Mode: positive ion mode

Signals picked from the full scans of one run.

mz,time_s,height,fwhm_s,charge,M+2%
182.197,895,1.5e1,7,-,-
614.574,895,1.2e1,7,-,-
245.887,896,3.8e1,11,-,-
592.583,896,2.2e1,7,-,-
100.960,896,1.5e1,4,-,-
685.133,896,1.4e1,4,-,-
621.656,896,1.1e1,3,-,-
564.558,897,2.1e1,3,-,-
639.123,897,1.7e1,3,-,-
572.521,897,1.0e1,5,-,-
241.893,897,3.8e1,9,-,-
622.627,897,2.2e1,6,-,-
560.525,897,1.7e1,5,-,-
537.186,898,1.9e1,4,-,-
602.559,898,1.7e1,10,-,-
480.455,898,1.5e1,5,-,-
536.193,898,1.3e1,3,-,-
244.890,898,2.4e1,9,-,-
537.530,898,1.3e1,4,-,-
647.634,898,1.3e1,7,-,-
542.207,898,1.3e1,7,-,-
646.636,898,1.2e1,4,-,-
595.594,898,1.1e1,3,-,-
672.626,898,1.0e1,4,-,-
778.565,898,9.1e0,3,-,-
509.508,899,1.3e1,5,-,-
113.519,899,1.2e1,7,-,-
147.956,899,1.1e1,7,-,-
142.996,899,3.9e1,6,-,-
494.474,899,1.9e1,6,-,-
448.256,899,1.8e1,5,-,-
507.481,899,1.6e1,5,-,-
553.563,899,1.4e1,5,-,-
664.679,899,1.3e1,4,-,-
540.448,899,1.2e1,5,-,-
140.961,900,2.1e1,4,-,-
650.670,900,1.6e1,3,-,-
178.996,900,1.2e1,9,-,-
662.657,900,1.1e1,7,-,-
524.531,900,2.6e1,3,-,-
577.564,900,1.3e1,3,-,-
141.963,901,4.5e1,5,-,-
552.553,901,2.6e1,13,-,-
604.587,901,2.1e1,10,-,-
565.566,901,1.8e1,5,-,-
614.562,901,1.1e1,4,-,-
550.534,901,2.8e1,6,-,-
532.490,901,1.9e1,13,-,-
494.822,901,1.6e1,6,-,-
470.480,901,1.3e1,6,-,-
101.073,902,3.7e1,20,-,-
142.994,902,3.6e1,5,-,-
578.562,902,2.0e1,6,-,-
337.178,902,1.8e1,4,-,-
568.589,902,1.4e1,3,-,-
101.964,902,1.0e1,5,-,-
598.468,902,9.1e0,5,-,-
223.992,902,3.5e1,5,-,-
113.971,902,3.5e1,6,-,-
156.993,902,1.6e1,8,-,-
453.788,903,1.7e1,3,-,-
547.520,903,1.1e1,5,-,-
102.128,903,1.1e1,10,-,-
178.993,903,9.2e0,6,-,-
506.476,903,2.1e1,10,-,-
525.538,903,1.2e1,4,-,-
513.520,903,1.1e1,5,-,-
663.665,903,9.4e0,5,-,-
447.254,904,3.9e1,5,-,-
508.493,904,2.7e1,19,-,-
636.644,904,2.3e1,11,-,-
511.509,904,1.6e1,4,-,-
354.938,904,1.5e1,5,-,-
282.285,904,1.2e1,5,-,-
609.626,904,1.3e1,4,-,-
224.994,904,1.3e1,8,-,-
555.574,904,1.2e1,7,-,-
650.673,905,2.4e1,4,-,-
158.975,905,2.4e1,5,-,-
592.594,905,2.4e1,4,-,-
632.618,905,2.1e1,9,-,-
582.619,905,1.8e1,5,-,-
660.658,905,1.8e1,4,-,-
635.633,905,1.6e1,8,-,-
509.483,905,1.5e1,4,-,-
125.976,905,1.5e1,8,-,-
187.991,905,1.1e1,5,-,-
690.701,905,1.1e1,5,-,-
285.911,905,1.0e1,7,-,-
528.560,905,1.0e1,4,-,-
245.886,905,4.3e1,4,-,-
241.891,905,3.8e1,11,-,-
634.640,905,2.2e1,14,-,-
109.521,905,1.2e1,7,-,-
637.640,905,1.2e1,12,-,-
618.601,906,2.2e1,4,-,-
603.577,906,1.8e1,2,-,-
167.990,906,1.7e1,6,-,-
518.477,906,1.5e1,3,-,-
608.619,906,3.2e1,6,-,-
338.352,906,2.1e1,4,-,-
496.496,907,2.2e1,12,-,-
244.893,907,1.8e1,6,-,-
163.993,907,1.5e1,8,-,-
313.277,907,4.7e1,19,-,-
536.525,907,3.7e1,3,-,-
548.523,907,3.3e1,6,-,-
564.556,907,2.8e1,4,-,-
560.518,907,2.5e1,3,-,-
182.194,907,1.8e1,11,-,-
542.570,907,1.6e1,8,-,-
621.634,907,1.2e1,9,-,-
538.544,908,3.4e1,10,1,-
580.587,908,3.2e1,10,-,-
606.605,908,2.7e1,4,-,-
117.964,908,2.6e1,19,-,-
586.535,908,1.8e1,5,-,-
579.571,908,1.4e1,3,-,-
652.671,908,1.2e1,5,-,-
448.263,908,9.1e0,4,-,-
524.519,908,4.1e1,5,-,-
512.523,908,2.1e1,11,-,-
658.639,908,1.3e1,3,-,-
561.528,908,1.3e1,5,-,-
102.133,908,1.2e1,4,-,-
128.959,908,1.1e1,6,-,-
578.577,909,3.5e1,10,-,-
453.790,909,3.0e1,17,-,-
465.276,909,2.8e1,5,-,-
590.568,909,2.7e1,4,-,-
622.635,909,2.6e1,9,-,-
100.962,909,2.5e1,21,-,-
551.542,909,2.0e1,5,-,-
563.531,909,1.9e1,4,-,-
676.687,909,1.4e1,5,-,-
704.711,909,1.0e1,5,-,-
284.919,909,4.7e1,7,1,-
142.993,909,4.6e1,9,-,-
552.561,909,2.9e1,7,-,-
146.984,909,2.2e1,4,-,-
588.549,909,2.1e1,7,-,-
468.450,909,1.8e1,5,-,-
662.670,909,1.6e1,5,-,-
542.462,909,1.2e1,3,-,-
688.676,909,1.2e1,4,-,-
663.664,909,1.1e1,6,-,-
505.452,909,1.1e1,5,-,-
751.541,909,9.1e0,4,-,-
101.510,910,3.8e1,40,-,-
560.525,910,2.3e1,5,-,-
608.630,910,3.0e1,4,-,-
884.543,910,2.6e1,10,-,-
313.914,910,2.6e1,10,-,-
616.591,910,2.4e1,4,-,-
609.620,910,2.0e1,3,-,-
509.489,910,1.6e1,6,-,-
514.533,910,1.1e1,10,-,-
660.658,911,1.7e1,7,-,-
102.508,911,1.2e1,8,-,-
399.310,911,1.1e1,2,-,-
662.656,911,1.8e1,7,-,-
680.710,911,1.5e1,5,-,-
625.640,911,1.2e1,5,-,-
634.632,912,3.2e1,12,1,-
620.614,912,3.1e1,6,-,-
648.645,912,2.2e1,7,-,-
617.589,912,1.8e1,5,-,-
569.589,912,1.4e1,4,-,-
537.523,912,2.1e1,7,-,-
525.535,912,1.8e1,5,-,-
586.524,912,1.5e1,3,-,-
452.422,912,1.2e1,5,-,-
188.985,912,1.2e1,10,-,-
649.658,913,2.2e1,6,-,-
494.482,913,2.0e1,8,-,-
558.505,913,1.5e1,10,-,-
573.513,913,1.3e1,4,-,-
125.980,913,1.1e1,4,-,-
522.505,913,3.4e1,4,-,-
241.893,913,3.2e1,9,-,-
624.635,913,3.1e1,3,-,-
541.217,913,2.8e1,7,-,-
619.612,913,1.8e1,6,-,-
102.129,913,1.0e1,4,-,-
165.993,914,4.9e1,14,-,-
245.883,914,3.6e1,10,-,-
540.554,914,3.0e1,15,-,-
636.643,914,2.7e1,6,-,-
650.658,914,2.5e1,4,-,-
567.566,914,1.9e1,7,-,-
498.511,914,1.8e1,6,-,-
136.029,914,1.3e1,10,-,-
295.898,914,1.2e1,5,-,-
545.496,914,1.2e1,6,-,-
779.537,914,1.0e1,7,-,-
536.525,914,3.2e1,4,-,-
528.559,914,1.7e1,5,-,-
178.996,914,1.2e1,5,-,-
886.568,915,3.8e1,25,-,-
101.012,915,3.5e1,37,-,-
548.531,915,3.0e1,8,-,-
575.541,915,1.6e1,5,-,-
652.691,915,1.5e1,4,-,-
422.374,915,1.3e1,4,-,-
110.522,915,1.3e1,6,-,-
691.686,915,1.2e1,5,-,-
666.696,915,1.1e1,4,-,-
546.508,915,2.8e1,14,-,-
146.988,915,2.6e1,6,-,-
565.551,915,2.0e1,10,-,-
642.601,915,1.9e1,6,-,-
532.490,915,1.8e1,4,-,-
354.943,915,1.5e1,8,-,-
509.500,915,1.3e1,9,-,-
712.662,915,1.1e1,4,-,-
109.519,915,1.1e1,4,-,-
284.919,916,3.9e1,10,-,-
582.608,916,3.0e1,5,-,-
554.562,916,2.2e1,3,-,-
674.657,916,2.2e1,15,-,-
572.525,916,1.6e1,5,-,-
125.975,916,1.2e1,5,-,-
110.961,916,1.2e1,5,-,-
105.960,916,1.1e1,9,-,-
519.476,916,1.0e1,6,-,-
518.476,916,1.7e1,9,-,-
102.510,916,1.5e1,14,-,-
534.510,917,4.1e1,16,-,-
550.542,917,3.9e1,20,-,-
496.489,917,3.3e1,11,-,-
646.633,917,3.0e1,5,-,-
624.645,917,2.9e1,4,-,-
537.516,917,2.6e1,5,-,-
551.536,917,2.2e1,3,-,-
676.692,917,2.0e1,5,-,-
688.683,917,1.8e1,3,-,-
586.550,917,1.7e1,7,-,-
486.507,917,9.4e0,5,-,-
648.654,917,2.7e1,5,-,-
799.547,917,1.9e1,2,-,-
182.195,917,1.9e1,12,-,-
225.000,917,1.5e1,4,-,-
665.666,917,1.5e1,2,-,-
631.606,917,1.2e1,8,-,-
399.309,917,1.0e1,8,-,-
606.610,918,2.8e1,10,-,-
526.535,918,2.8e1,15,-,-
927.252,918,1.9e1,7,-,-
570.597,918,1.8e1,3,-,-
163.997,918,1.2e1,6,-,-
495.479,918,1.2e1,7,-,-
101.969,918,1.2e1,5,-,-
636.660,918,3.1e1,5,-,-
156.997,918,2.6e1,13,-,-
610.634,918,2.5e1,4,1,-
884.553,918,2.3e1,12,-,-
113.522,918,2.1e1,5,-,-
566.570,919,4.3e1,22,-,-
536.525,919,3.7e1,4,-,-
508.493,919,3.3e1,9,-,-
114.018,919,2.8e1,25,-,-
167.993,919,2.4e1,12,-,-
660.659,919,2.1e1,3,-,-
621.622,919,2.1e1,7,-,-
887.574,919,1.6e1,12,-,-
716.202,919,1.3e1,3,-,-
195.995,919,9.1e0,7,-,-
245.884,919,3.7e1,8,-,-
241.889,919,3.4e1,10,-,-
580.593,919,3.1e1,5,-,-
158.970,919,2.9e1,9,-,-
559.142,919,2.8e1,4,-,-
581.593,919,2.5e1,3,-,-
568.205,919,2.3e1,3,-,-
494.478,919,2.1e1,5,-,-
244.895,919,1.6e1,7,-,-
570.183,919,1.5e1,2,3,-
592.272,919,1.4e1,3,-,-
618.605,920,3.6e1,20,-,-
371.106,920,3.2e1,5,-,-
577.558,920,2.8e1,7,-,-
650.657,920,2.6e1,6,-,-
511.516,920,2.5e1,10,-,-
554.189,920,1.7e1,4,-,-
341.909,920,1.2e1,4,-,-
471.340,920,1.1e1,6,-,-
608.613,920,3.8e1,6,-,-
715.201,920,2.2e1,20,-,-
103.959,920,2.1e1,15,-,-
661.658,920,1.5e1,3,-,-
128.957,920,1.2e1,7,-,-
604.581,921,2.9e1,11,-,-
492.465,921,1.5e1,3,-,-
533.491,921,1.5e1,5,-,-
647.638,921,1.3e1,6,-,-
247.890,921,1.2e1,3,-,-
313.273,921,4.0e1,13,-,-
138.980,921,3.9e1,17,-,-
441.325,921,2.5e1,6,-,-
642.593,921,2.4e1,5,-,-
567.563,921,1.8e1,6,-,-
687.637,921,9.3e0,4,-,-
538.537,922,4.8e1,10,-,-
620.619,922,3.4e1,9,-,-
580.580,922,3.2e1,7,-,-
523.497,922,2.0e1,6,-,-
549.514,922,1.6e1,4,-,-
245.888,922,4.3e1,9,-,-
526.540,922,4.1e1,7,1,-
560.523,922,3.8e1,5,-,-
588.563,922,3.0e1,13,-,-
662.671,922,2.4e1,5,-,-
575.538,922,2.0e1,4,-,-
110.522,922,1.4e1,4,-,-
632.611,923,3.7e1,5,-,-
508.500,923,3.2e1,5,-,-
650.670,923,3.0e1,5,-,-
607.600,923,2.1e1,5,-,-
117.964,923,2.1e1,4,-,-
591.580,923,1.8e1,7,-,-
282.918,923,1.0e1,3,-,-
140.965,923,2.2e1,5,-,-
603.577,923,1.6e1,4,-,-
111.279,923,1.0e1,5,-,-
284.913,924,3.3e1,9,-,-
551.545,924,3.3e1,10,-,-
338.349,924,3.2e1,12,-,-
574.545,924,3.0e1,7,-,-
662.655,924,2.6e1,7,-,-
794.592,924,2.5e1,5,-,-
927.252,924,2.0e1,5,-,-
658.638,924,1.9e1,12,-,-
690.698,924,1.8e1,3,-,-
631.619,924,1.5e1,6,-,-
622.636,924,3.3e1,13,-,-
142.994,924,3.3e1,19,-,-
656.621,924,2.3e1,6,-,-
795.577,924,2.2e1,11,-,-
578.567,925,4.1e1,3,1,-
610.625,925,3.0e1,8,-,-
512.526,925,3.0e1,7,-,-
470.471,925,2.1e1,11,-,-
256.917,925,2.0e1,10,-,-
484.497,925,1.6e1,3,-,-
452.396,925,1.3e1,8,-,-
666.704,925,1.2e1,5,-,-
758.571,925,1.1e1,3,1,-
606.607,925,4.1e1,5,-,-
604.591,925,3.4e1,4,-,-
648.649,925,2.8e1,9,-,-
163.994,925,1.8e1,4,-,-
457.351,925,1.5e1,4,-,-
564.562,926,4.9e1,4,-,-
632.620,926,3.1e1,4,-,-
589.570,926,2.3e1,6,-,-
614.568,926,2.2e1,4,-,-
525.532,926,2.0e1,3,-,-
541.550,926,1.7e1,5,-,-
101.965,926,1.2e1,13,-,-
639.168,926,1.2e1,6,-,-
575.531,926,2.2e1,4,-,-
146.985,927,3.1e1,25,-,-
799.543,927,2.8e1,5,-,-
137.969,927,1.8e1,11,-,-
494.820,927,1.5e1,5,-,-
456.458,927,1.0e1,7,-,-
574.540,927,3.2e1,6,-,-
534.507,927,3.1e1,3,-,-
140.964,927,2.6e1,2,-,-
498.509,927,2.4e1,8,-,-
114.018,927,2.4e1,10,-,-
521.486,927,1.6e1,6,-,-
138.980,928,3.2e1,10,-,-
113.970,928,3.1e1,6,-,-
630.612,928,2.8e1,6,-,-
561.515,928,1.5e1,4,-,-
599.528,928,1.4e1,4,-,-
513.517,928,1.2e1,5,-,-
524.523,928,4.7e1,21,-,-
576.557,928,4.4e1,8,-,-
554.571,928,4.3e1,15,1,-
636.641,928,3.5e1,9,-,-
565.557,928,2.9e1,7,-,-
482.473,928,2.6e1,6,-,-
146.989,928,2.5e1,9,-,-
603.574,928,2.1e1,4,-,-
182.200,928,2.1e1,7,-,-
109.523,928,1.0e1,4,-,-
679.708,928,9.1e0,4,-,-
622.637,929,4.1e1,5,-,-
522.513,929,3.7e1,7,-,-
494.474,929,2.9e1,5,-,-
537.522,929,2.2e1,5,-,-
561.532,929,1.8e1,5,-,-
580.588,929,4.9e1,10,-,-
606.601,929,3.9e1,3,1,-
526.540,929,3.7e1,4,-,-
508.489,929,2.8e1,4,-,-
884.572,929,2.0e1,5,-,-
532.486,930,2.4e1,9,-,-
